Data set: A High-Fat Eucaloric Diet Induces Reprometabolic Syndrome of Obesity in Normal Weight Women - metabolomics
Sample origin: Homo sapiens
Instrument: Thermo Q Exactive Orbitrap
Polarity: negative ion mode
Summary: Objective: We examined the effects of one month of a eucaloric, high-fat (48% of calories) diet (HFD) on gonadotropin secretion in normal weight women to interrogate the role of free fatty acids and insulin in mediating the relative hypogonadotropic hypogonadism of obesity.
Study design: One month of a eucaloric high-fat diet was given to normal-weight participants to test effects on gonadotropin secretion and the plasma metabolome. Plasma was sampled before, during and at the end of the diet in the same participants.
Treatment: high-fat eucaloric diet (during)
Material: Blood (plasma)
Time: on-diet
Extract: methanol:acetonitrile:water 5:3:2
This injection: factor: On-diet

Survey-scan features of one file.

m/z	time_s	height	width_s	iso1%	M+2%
264.016	96	2.8e4	9	-	-
306.019	96	2.7e4	8	-	-
890.949	96	2.7e4	5	-	-
882.962	96	2.7e4	3	-	-
896.978	96	2.7e4	3	-	-
808.946	96	2.6e4	4	-	-
195.038	96	2.5e4	7	-	-
67.986	96	2.5e4	11	-	-
108.055	96	2.1e4	2	-	-
602.974	96	2.0e4	4	-	-
910.994	96	1.6e4	3	-	-
224.015	96	1.5e4	8	-	-
732.972	97	1.1e5	4	24	26
109.985	97	2.8e4	15	-	-
726.943	97	2.6e4	5	-	-
852.972	97	2.1e4	5	-	-
442.992	97	6.5e4	5	-	-
814.975	97	5.5e4	4	-	-
457.977	97	3.2e4	6	-	-
582.981	97	2.1e5	4	14	12
568.965	97	2.1e5	5	16	21
650.969	97	1.8e5	5	18	18
664.985	97	1.4e5	4	20	27
718.956	97	8.6e4	5	-	-
487.001	97	6.4e4	5	-	-
800.959	97	4.8e4	4	-	-
658.954	97	3.8e4	6	-	-
828.990	97	3.3e4	4	-	-
830.949	97	2.8e4	3	-	-
672.970	97	2.6e4	3	-	-
836.976	97	2.4e4	2	-	-
636.953	98	1.1e5	5	20	-
140.971	98	4.7e4	2	-	-
680.958	98	4.2e4	4	-	-
748.946	98	4.2e4	4	-	-
487.965	98	3.7e4	4	-	-
508.965	98	3.5e4	5	-	-
786.945	98	3.5e4	2	-	-
494.949	98	3.1e4	7	-	-
762.961	98	2.7e4	2	-	-
520.970	98	2.7e4	4	-	-
426.962	98	2.2e4	4	-	-
660.913	98	1.6e4	3	-	-
500.978	98	2.5e5	5	15	-
816.933	98	3.0e4	4	-	-
510.980	98	3.0e4	6	-	-
802.918	98	2.6e4	2	-	-
644.939	98	2.3e4	2	-	-
506.955	98	2.1e4	5	-	-
562.937	99	2.9e4	6	-	-
606.942	99	2.6e4	3	-	-
690.925	99	1.9e4	2	-	-
486.962	99	3.0e5	5	-	-
360.954	99	2.5e5	3	-	-
472.946	99	2.3e5	3	10	24
554.949	99	1.7e5	4	-	-
346.974	99	1.5e5	3	-	-
278.987	99	1.5e5	4	-	-
442.957	99	1.4e5	5	-	-
502.936	99	1.4e5	2	-	-
360.990	99	1.2e5	5	-	-
540.934	99	1.2e5	3	-	-
584.939	99	1.1e5	3	-	-
570.924	99	1.1e5	3	-	-
516.952	99	9.6e4	3	-	-
622.937	99	9.0e4	3	-	-
652.927	99	7.0e4	3	-	-
428.977	99	7.0e4	5	-	-
444.951	99	6.6e4	3	-	-
458.967	99	6.6e4	3	-	-
666.943	99	6.5e4	5	-	-
598.955	99	6.4e4	4	-	-
428.941	99	5.7e4	2	-	-
526.918	99	5.4e4	2	-	-
734.930	99	5.2e4	4	-	-
510.944	99	5.1e4	5	-	-
414.962	99	4.9e4	3	-	-
638.912	99	4.7e4	3	-	-
704.941	99	4.6e4	5	-	-
578.911	99	4.6e4	2	-	-
488.960	99	4.4e4	5	-	-
608.922	99	4.3e4	1	-	-
502.975	99	4.1e4	5	-	-
526.955	99	3.9e4	2	-	-
510.923	99	3.9e4	3	-	-
262.956	99	3.7e4	4	-	-
556.947	99	3.6e4	4	-	-
592.926	99	3.3e4	2	-	-
412.946	99	3.3e4	2	-	-
624.896	99	3.0e4	2	-	-
302.969	99	2.7e4	2	-	-
542.930	99	2.5e4	2	-	-
528.913	99	2.5e4	1	-	-
158.006	99	2.2e4	5	-	-
496.965	99	2.2e4	2	-	-
215.129	99	1.9e4	3	-	-
199.069	99	1.9e4	5	-	-
390.943	100	3.3e5	3	8	16
434.948	100	1.4e5	2	-	-
264.971	100	1.1e5	3	-	-
458.931	100	1.1e5	2	-	-
346.938	100	9.0e4	3	-	-
332.959	100	8.4e4	3	-	-
248.961	100	8.0e4	3	-	-
460.926	100	6.3e4	3	-	-
556.908	100	6.1e4	2	-	-
234.981	100	5.5e4	3	-	-
430.936	100	4.9e4	3	-	-
518.910	100	4.6e4	2	-	-
586.898	100	4.2e4	3	-	-
668.901	100	3.8e4	2	-	-
600.913	100	3.7e4	2	-	-
330.943	100	3.1e4	3	-	-
436.947	100	2.7e4	2	-	-
496.908	100	2.7e4	1	-	-
512.902	100	2.4e4	2	-	-
142.025	100	1.8e4	3	-	-
308.940	100	3.0e5	3	-	-
278.950	100	2.4e5	3	-	-
420.933	100	1.8e5	3	-	-
376.928	100	1.7e5	3	-	-
362.948	100	1.1e5	3	-	-
488.920	100	1.1e5	3	-	-
196.983	100	9.3e4	4	-	-
444.915	100	5.2e4	3	-	-
446.910	100	4.6e4	3	-	-
572.882	100	3.8e4	2	-	-
422.931	100	3.5e4	2	-	-
346.917	100	3.4e4	2	-	-
400.946	100	2.7e4	2	-	-
504.934	100	2.7e4	2	-	-
490.917	100	2.6e4	2	-	-
532.926	100	2.3e4	2	-	-
354.944	100	2.2e4	2	-	-
210.962	101	2.7e5	4	-	-
254.968	101	1.5e5	3	-	-
338.930	101	1.5e5	3	-	-
406.917	101	1.5e5	3	-	-
240.952	101	1.3e5	3	-	-
348.933	101	1.1e5	3	-	-
352.946	101	1.1e5	3	-	-
392.902	101	9.8e4	3	-	-
280.945	101	9.1e4	4	-	-
362.912	101	8.9e4	4	-	-
250.955	101	8.6e4	5	-	-
474.905	101	7.4e4	3	-	-
378.922	101	7.3e4	2	-	-
294.961	101	7.1e4	3	-	-
422.892	101	4.6e4	2	-	-
432.894	101	4.6e4	2	-	-
460.889	101	4.4e4	2	-	-
542.892	101	4.2e4	2	-	-
490.879	101	4.0e4	2	-	-
310.938	101	3.9e4	4	-	-
504.895	101	3.8e4	2	-	-
416.920	101	3.8e4	2	-	-
436.907	101	3.8e4	2	-	-
408.915	101	3.7e4	2	-	-
318.943	101	3.7e4	4	-	-
462.884	101	3.5e4	2	-	-
476.864	101	3.3e4	2	-	-
476.900	101	3.0e4	2	-	-
340.928	101	2.8e4	2	-	-
430.899	101	2.7e4	2	-	-
558.867	101	2.6e4	2	-	-
498.866	101	2.5e4	2	-	-
400.889	101	2.5e4	3	-	-
143.969	101	2.3e4	4	-	-
214.905	101	1.7e4	3	-	-
294.924	101	1.7e5	4	-	-
324.914	101	1.0e5	3	-	-
264.935	101	9.9e4	4	-	-
158.969	101	9.2e4	4	-	-
364.907	101	7.1e4	3	-	-
378.886	101	6.0e4	3	-	-
296.921	101	3.1e4	3	-	-
430.878	101	2.5e4	2	-	-
394.898	101	2.4e4	2	-	-
484.850	101	2.1e4	2	-	-
362.891	101	2.0e4	2	-	-
242.950	101	2.0e4	2	-	-
514.840	101	1.9e4	2	-	-
196.946	101	1.5e5	4	-	-
280.909	101	9.5e4	4	-	-
226.936	101	9.5e4	4	-	-
266.929	101	9.4e4	3	-	-
218.963	101	9.4e4	4	-	-
182.967	101	8.4e4	6	-	-
334.917	101	7.8e4	4	-	-
310.898	101	7.5e4	3	-	-
350.891	101	6.4e4	3	-	-
296.883	101	5.8e4	2	-	-
332.901	101	5.2e4	4	-	-
282.903	101	4.4e4	2	-	-
348.896	101	3.6e4	3	-	-
364.870	101	3.4e4	3	-	-
448.868	101	3.3e4	2	-	-
408.876	101	3.3e4	2	-	-
358.923	101	3.2e4	2	-	-
344.907	101	3.0e4	2	-	-
434.852	101	2.9e4	2	-	-
280.888	101	2.7e4	2	-	-
380.881	101	2.5e4	2	-	-
500.824	101	2.4e4	2	-	-
198.941	101	2.3e4	2	-	-
76.987	102	1.1e5	8	-	-
212.921	102	6.2e4	3	-	-
229.060	102	4.4e4	6	-	-
268.888	102	4.3e4	2	-	-
124.014	102	3.7e4	7	-	-
418.879	102	3.7e4	2	-	-
278.930	102	3.0e4	3	-	-
366.865	102	2.2e4	2	-	-
486.809	102	2.0e4	2	-	-
129.974	102	1.8e4	2	-	-
144.953	102	1.6e5	4	-	-
264.914	102	6.9e4	4	-	-
336.875	102	5.7e4	3	-	-
404.863	102	2.5e4	2	-	-
352.849	102	2.0e4	2	-	-
277.049	103	1.5e5	1	-	-
261.075	103	1.2e5	2	-	-
195.102	103	1.2e5	2	-	-
252.914	103	1.0e5	4	-	-
318.886	103	9.9e4	3	-	-
119.041	103	9.9e4	2	-	-
345.036	103	6.6e4	2	-	-
323.054	103	6.5e4	1	-	-
334.860	103	6.2e4	3	-	-
266.872	103	5.8e4	3	-	-
320.901	103	5.7e4	4	-	-
307.080	103	5.4e4	2	-	-
211.097	103	5.3e4	5	-	-
160.949	103	4.5e4	5	-	-
118.929	103	4.1e4	3	-	-
361.010	103	4.0e4	2	-	-
348.875	103	3.9e4	3	-	-
402.847	103	3.4e4	2	-	-
306.865	103	3.1e4	2	-	-
255.088	103	3.1e4	2	-	-
386.873	103	2.8e4	3	-	-
243.075	103	2.6e4	4	-	-
330.891	103	2.4e4	2	-	-
276.919	103	2.4e4	3	-	-
354.897	103	2.3e4	2	-	-
350.834	103	2.2e4	2	-	-
188.071	103	3.5e5	2	-	-
100.963	103	2.6e5	5	-	-
250.898	103	1.8e5	4	-	-
192.957	103	1.7e5	5	-	-
159.102	103	1.5e5	2	-	-
229.144	103	1.0e5	4	-	-
168.951	103	9.9e4	6	-	-
236.939	103	9.0e4	5	-	-
128.979	103	8.3e4	7	-	-
168.989	103	7.4e4	2	-	-
222.903	103	6.9e4	3	-	-
216.898	103	6.6e4	4	-	-
88.003	103	6.3e4	11	-	-
120.019	103	4.6e4	10	-	-
290.891	103	4.5e4	3	-	-
284.886	103	4.5e4	3	-	-
180.939	103	3.7e4	6	-	-
200.889	103	3.6e4	4	-	-
130.086	103	3.5e4	2	-	-
304.928	103	3.5e4	3	-	-
246.930	103	3.4e4	3	-	-
262.904	103	3.2e4	3	-	-
184.925	103	2.9e4	2	-	-
340.881	103	2.8e4	2	-	-
252.896	103	2.5e4	2	-	-
102.961	103	2.1e4	3	-	-
234.924	103	1.8e5	5	-	-
256.920	103	1.2e5	6	-	-
246.075	103	1.1e5	2	-	-
150.946	103	9.7e4	5	-	-
116.958	103	8.4e4	5	-	-
213.085	103	7.2e4	10	-	-
134.046	103	6.5e4	2	-	-
248.940	103	6.4e4	7	-	-
155.045	103	5.9e4	13	-	-
141.029	103	5.7e4	7	-	-
73.015	103	4.5e4	50	-	-
85.039	103	4.2e4	8	-	-
294.875	103	3.9e4	2	-	-
96.019	103	3.8e4	8	-	-
274.917	103	3.7e4	5	-	-
168.041	103	3.5e4	6	-	-
194.936	103	3.3e4	2	-	-
182.056	103	3.2e4	7	-	-
316.927	103	2.9e4	4	-	-
260.945	103	2.4e4	3	-	-
99.027	103	2.2e4	7	-	-
137.995	103	2.1e4	5	-	-
145.097	104	3.7e5	10	6	-
171.102	104	3.6e5	4	10	-
214.145	104	2.8e5	2	-	-
111.019	104	1.8e5	8	-	-
200.923	104	1.6e5	6	-	-
138.030	104	6.9e4	6	-	-
126.030	104	6.5e4	7	-	-
150.030	104	5.9e4	11	-	-
214.939	104	5.1e4	7	-	-
302.912	104	5.1e4	5	-	-
166.936	104	4.9e4	6	-	-
73.039	104	4.6e4	13	-	-
135.019	104	4.6e4	8	-	-
222.872	104	4.1e4	7	-	-
257.066	104	3.7e4	4	-	-
117.066	104	3.7e4	7	-	-
278.902	104	3.7e4	5	-	-
170.056	104	3.6e4	8	-	-
126.018	104	3.3e4	7	-	-
112.003	104	2.3e4	8	-	-
125.034	104	2.6e5	10	-	-
131.081	104	1.8e5	7	-	-
178.066	104	1.3e5	2	-	-
152.046	104	1.1e5	9	-	-
127.112	104	1.1e5	2	-	-
119.024	104	1.0e5	5	-	-
245.140	104	9.6e4	2	-	-
169.086	104	8.8e4	2	-	-
234.976	104	8.8e4	7	-	-
301.060	104	8.3e4	2	-	-
321.148	104	7.5e4	2	-	-
219.077	104	5.3e4	2	-	-
164.071	104	5.1e4	3	-	-
151.062	104	4.1e4	8	-	-
215.129	104	4.0e4	3	-	-
69.016	104	2.9e4	8	-	-
165.041	104	2.9e4	4	-	-
167.057	104	2.8e4	4	-	-
95.024	105	3.5e5	9	-	-
225.064	105	3.4e5	2	-	-
107.024	105	2.9e5	7	-	-
287.044	105	2.7e5	2	11	-
299.071	105	2.4e5	2	-	-
243.160	105	2.2e5	3	-	-
241.039	105	2.1e5	2	-	-
121.039	105	1.8e5	5	-	-
140.045	105	1.6e5	7	-	-
91.002	105	1.2e5	23	-	-
101.034	105	1.2e5	23	-	-
129.029	105	1.1e5	15	-	-
309.026	105	1.1e5	2	-	-
166.061	105	8.9e4	8	-	-
315.182	105	8.5e4	2	-	-
293.052	105	8.0e4	2	-	-
151.050	105	7.7e4	10	-	-
227.129	105	7.7e4	3	-	-
116.049	105	7.6e4	2	-	-
110.023	105	7.3e4	24	-	-
157.061	105	6.9e4	13	-	-
94.028	105	5.8e4	8	-	-
135.030	105	4.7e4	5	-	-
67.029	105	4.5e4	7	-	-
205.073	105	4.0e4	8	-	-
347.003	105	3.8e4	2	-	-
176.046	105	3.8e4	3	-	-
155.107	105	3.7e4	4	-	-
84.021	105	3.6e4	10	-	-
243.909	105	3.6e4	4	-	-
213.113	105	3.3e4	3	-	-
124.039	105	3.2e4	7	-	-
194.057	105	2.8e4	4	-	-
66.008	105	2.7e4	5	-	-
207.942	105	2.2e4	3	-	-
228.160	105	2.7e5	2	-	-
539.251	105	1.3e5	2	-	-
235.974	105	1.1e5	6	-	-
98.035	105	1.0e5	7	-	-
206.929	105	9.8e4	7	-	-
185.074	105	9.6e4	2	-	-
149.046	105	8.7e4	6	-	-
183.102	105	7.3e4	4	-	-
169.061	105	6.6e4	20	-	-
133.040	105	6.1e4	14	-	-
137.046	105	5.6e4	6	-	-
221.958	105	5.5e4	6	-	-
84.019	105	4.4e4	7	-	-
236.971	105	4.2e4	6	-	-
168.077	105	3.9e4	6	-	-
253.145	105	3.7e4	4	-	-
90.008	105	3.2e4	6	-	-
93.027	105	2.6e4	6	-	-
181.072	105	2.4e4	3	-	-
254.623	105	3.5e5	2	30	-
241.145	105	1.9e5	3	-	-
81.044	105	5.2e4	7	-	-
191.057	105	3.7e4	4	-	-
192.077	105	3.5e4	6	-	-
94.040	105	3.2e4	5	-	-
190.073	105	3.1e4	3	-	-
132.019	105	2.5e4	3	-	-
280.622	106	3.4e5	1	-	-
163.076	106	2.7e5	2	-	-
171.048	106	2.0e5	4	16	20
383.154	106	1.4e5	2	-	-
261.153	106	1.2e5	2	-	-
141.127	106	1.1e5	2	-	-
